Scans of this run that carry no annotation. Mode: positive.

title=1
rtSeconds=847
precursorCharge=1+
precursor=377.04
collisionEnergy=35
Ion m/z;RA
309.04;1.000
308.13;0.369
END

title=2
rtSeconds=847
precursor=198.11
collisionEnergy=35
Ion m/z;RA
181.18;1.000
END

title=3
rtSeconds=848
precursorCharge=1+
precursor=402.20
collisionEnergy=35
Ion m/z;RA
393.03;0.034
384.55;0.349
383.84;0.027
383.20;0.035
378.78;0.040
294.82;0.348
284.04;0.028
258.90;0.139
258.02;0.045
252.94;1.000
252.32;0.286
222.96;0.364
133.13;0.046
115.28;0.020
END

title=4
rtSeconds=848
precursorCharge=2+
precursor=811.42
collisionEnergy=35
Ion m/z;RA
1222.55;0.069
1221.54;0.021
1166.53;0.052
1165.48;0.142
1164.48;0.059
1066.46;0.046
1065.38;0.034
995.42;0.020
794.03;0.069
793.27;0.050
788.45;0.183
736.91;1.000
728.48;0.029
727.68;0.030
722.92;0.134
680.98;0.130
680.30;0.322
679.70;0.070
666.39;0.155
308.17;0.021
END

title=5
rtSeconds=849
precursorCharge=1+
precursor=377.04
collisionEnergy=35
Ion m/z;RA
308.95;1.000
307.98;0.346
END

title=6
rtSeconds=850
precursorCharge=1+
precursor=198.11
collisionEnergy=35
Ion m/z;RA
181.15;1.000
END

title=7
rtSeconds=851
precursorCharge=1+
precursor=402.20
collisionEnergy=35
Ion m/z;RA
384.78;0.230
383.93;0.147
379.20;0.029
365.26;0.021
295.06;0.132
294.29;0.085
258.70;0.116
252.85;1.000
251.48;0.023
222.81;0.343
221.37;0.022
198.16;0.043
133.27;0.044
END

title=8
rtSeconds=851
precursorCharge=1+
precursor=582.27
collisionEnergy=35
Ion m/z;RA
570.21;0.035
518.17;0.022
450.13;0.023
198.17;1.000
181.14;0.837
166.23;0.023
END

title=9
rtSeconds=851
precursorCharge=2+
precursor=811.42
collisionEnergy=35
Ion m/z;RA
1223.55;0.030
1222.51;0.102
1221.52;0.046
1166.55;0.056
1165.49;0.188
1164.58;0.103
1067.55;0.023
1066.47;0.073
1065.44;0.047
995.33;0.032
994.39;0.024
794.02;0.080
793.30;0.053
788.46;0.292
737.48;0.296
736.72;1.000
728.48;0.024
727.70;0.041
723.51;0.035
722.81;0.150
680.99;0.147
680.19;0.560
671.43;0.025
666.49;0.148
665.77;0.050
555.28;0.024
308.32;0.035
END

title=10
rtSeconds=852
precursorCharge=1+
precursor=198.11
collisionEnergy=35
Ion m/z;RA
181.16;1.000
END

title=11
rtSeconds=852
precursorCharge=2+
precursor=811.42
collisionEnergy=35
Ion m/z;RA
1222.58;0.068
1221.79;0.026
1166.45;0.064
1165.51;0.132
1164.51;0.066
1067.39;0.030
1066.44;0.065
1065.50;0.038
995.45;0.031
802.17;0.021
794.43;0.020
793.62;0.090
788.52;0.149
738.00;0.046
736.88;1.000
728.55;0.048
727.74;0.038
723.58;0.052
722.74;0.129
680.86;0.152
680.18;0.383
667.07;0.056
666.31;0.100
657.91;0.021
END

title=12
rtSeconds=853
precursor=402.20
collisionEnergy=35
Ion m/z;RA
392.98;0.143
387.96;0.052
387.31;0.024
384.79;0.175
384.01;0.290
383.05;0.028
378.93;0.310
361.45;0.026
355.97;0.100
350.48;0.027
342.49;0.041
339.11;0.042
337.12;0.026
313.25;0.041
311.09;0.068
294.73;0.493
293.29;0.036
292.16;0.025
288.24;0.027
286.02;0.055
258.84;0.115
258.00;0.144
253.01;1.000
251.93;0.221
249.92;0.036
240.53;0.113
222.91;0.511
222.10;0.075
195.26;0.041
182.06;0.037
181.17;0.067
165.22;0.039
162.39;0.043
149.98;0.026
133.00;0.101
129.24;0.026
END

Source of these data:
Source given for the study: Spinacia oleracea
Acquired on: LTQ-FT (Thermo Fisher Scientific)
This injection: organism: Spinacia oleracea; tissue: leaf; cultivar: Kanaji
Project: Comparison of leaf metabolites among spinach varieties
